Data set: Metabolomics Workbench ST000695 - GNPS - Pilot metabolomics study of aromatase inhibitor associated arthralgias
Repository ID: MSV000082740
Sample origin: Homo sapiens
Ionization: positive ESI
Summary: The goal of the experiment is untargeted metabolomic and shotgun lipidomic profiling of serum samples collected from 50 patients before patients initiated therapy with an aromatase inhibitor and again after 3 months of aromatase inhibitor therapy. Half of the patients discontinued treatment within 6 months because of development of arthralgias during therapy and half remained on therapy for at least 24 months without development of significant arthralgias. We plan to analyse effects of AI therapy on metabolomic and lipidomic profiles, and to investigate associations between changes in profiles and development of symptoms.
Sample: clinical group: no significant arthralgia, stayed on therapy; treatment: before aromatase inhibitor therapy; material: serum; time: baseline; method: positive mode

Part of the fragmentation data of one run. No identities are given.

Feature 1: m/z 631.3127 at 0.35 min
217.0945|100
433.1820|85
173.0704|57
155.0610|57
389.1586|41
477.2043|29
345.1335|28
605.2461|26
613.7610|23
622.7654|21
561.2225|15
316.1344|14
261.1194|13
549.7415|13
527.7253|12
208.0897|12
299.1228|12
424.1794|11
558.7425|10
111.0381|8
327.1228|8
604.7576|7
587.2368|6
613.1995|6
513.1849|5
539.2390|5
309.1154|5
371.1501|4
505.7157|4
199.0845|4
441.6960|4
532.2217|4
614.2565|3
450.2029|3
323.1521|3
598.7154|3

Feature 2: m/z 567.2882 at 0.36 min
433.1842|100
217.0946|93
155.0618|52
173.0701|46
549.7357|39
477.2122|29
389.1601|28
558.7437|23
539.2408|19
345.1368|19
261.1186|17
494.7290|17
532.2225|16
424.1786|15
323.1574|14
208.0912|12
327.1268|12
561.3211|10
111.0373|10
316.1338|10
463.7069|9
316.1453|8
539.2592|6
486.2205|6
83.0499|5
529.0053|5
199.0842|5
558.7650|5
510.2204|5
145.1141|5
218.1127|4
129.0452|4
478.2140|4
260.0956|3
171.0540|3
133.0757|3

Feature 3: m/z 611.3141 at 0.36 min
611.3156|100
433.2062|91
217.1066|68
155.0694|43
173.0806|37
602.8032|35
389.1761|24
477.2270|22
261.1331|15
316.1519|12
424.1985|11
323.1715|10
199.0945|9
477.2457|9
532.2443|9
274.1143|8
455.2161|7
594.2993|7
111.0441|7
208.1008|7
458.1893|6
605.2733|6
593.8068|6
594.2311|6
434.2165|6
558.2153|6
549.7596|5
494.7498|5
571.7949|4
345.1435|4
344.1479|3

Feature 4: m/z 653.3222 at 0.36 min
653.3289|100
389.1828|16
217.1083|12
433.2060|12
635.8033|11
604.9012|9
155.0725|8
173.0797|8
605.2983|7
649.2992|6
477.2404|5
261.1316|4
345.1533|4
644.7672|3
535.1912|3
618.2992|3
635.8259|3
527.7538|3
133.0825|3
419.1985|3
626.8004|2
434.2106|2
644.8009|2
635.2677|2
608.4267|2
605.2683|2
561.2504|2
535.2093|2
89.0618|2
316.1561|2
218.1105|2
111.0418|2
649.3298|2
649.4207|2
636.9033|2
156.0781|2

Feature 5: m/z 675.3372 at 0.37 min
675.3383|100
433.2055|34
217.1068|31
649.3024|26
657.8230|17
155.0697|17
173.0808|17
666.8197|16
389.1774|13
640.3013|12
261.1326|12
657.1604|11
477.2358|10
605.2795|8
658.3391|7
494.7582|6
424.2044|6
345.1430|5
549.7656|5
327.1465|4
208.1046|4
455.2390|4
316.1469|4
561.2689|4
532.2612|3
626.9228|3
296.1408|3
666.7671|3
669.3133|2
622.2447|2
468.2261|2
553.2513|2
434.2101|2

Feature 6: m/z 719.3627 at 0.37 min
719.3591|100
693.3432|22
433.2109|15
649.3006|14
217.1054|13
155.0723|11
389.1831|11
173.0809|8
710.8493|7
477.2374|6
686.7488|6
605.2693|5
395.0752|4
681.1367|4
679.8481|4
657.8069|4
710.9092|3
707.4327|3
670.9189|3
670.3671|3
659.2166|3
552.2758|2
234.1411|2
123.0886|2
424.2023|1
175.0753|1
261.1299|1
678.2612|1
149.0663|1
59.0495|1
316.1473|1
261.1469|1

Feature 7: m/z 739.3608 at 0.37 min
657.2537|100
389.1728|60
217.1043|42
733.4219|35
679.1988|34
641.3669|33
173.0788|31
155.0723|30
278.8988|29
665.1719|22
208.1057|19
133.0881|15
703.2272|11
561.2454|10
433.2216|9
387.6707|9
89.0622|8

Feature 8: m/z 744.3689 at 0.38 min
711.7468|100
684.1678|44
433.1995|43
292.8659|43
650.3138|42
596.7791|41
736.3564|34
703.3320|33
217.1032|31
709.3090|22
261.1316|20
316.1761|15
89.0595|8
112.8999|4

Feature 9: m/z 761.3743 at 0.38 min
389.1765|100
268.9979|96
725.1874|86
217.1059|75
712.3380|71
261.1321|69
173.0776|67
155.0681|60
597.0219|52
597.3378|52
471.1829|46
434.1997|44
687.1557|42
679.3533|42
649.3028|27
620.9076|27
596.9860|26
477.2250|23
267.9981|17
432.9959|17
186.9936|11

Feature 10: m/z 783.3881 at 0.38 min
685.3694|100
433.1980|56
734.3403|44
734.4275|39
701.3665|39
750.7668|25
155.0694|22
733.8864|10
640.3004|9
261.1326|9
219.1135|8
701.1927|5
649.3010|5
631.2988|5

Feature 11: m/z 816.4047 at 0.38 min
816.3998|100
292.8754|69
798.3671|54
718.3474|51
217.1082|49
433.1999|45
718.0845|38
433.2185|30
155.0690|30
293.0229|24
268.8432|23
477.2374|21
471.1553|21
112.8947|20
434.2253|20
155.0800|18
114.8907|15
783.7734|13
761.6551|13

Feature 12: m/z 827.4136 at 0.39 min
827.4023|100
794.4766|11
778.4540|10
729.4017|10
778.3902|9
729.2636|9
794.7825|8
292.8719|6
433.2120|6
649.3196|5
810.5038|4
155.0699|4
777.3690|4
218.9454|4
655.3766|4
767.3016|3
727.2622|3
511.0956|2
276.8990|2
450.8133|2
782.1918|2
316.9131|2
173.0775|2
159.1336|2
103.0769|1
361.1217|1
217.1053|1
794.8199|1
302.9406|1
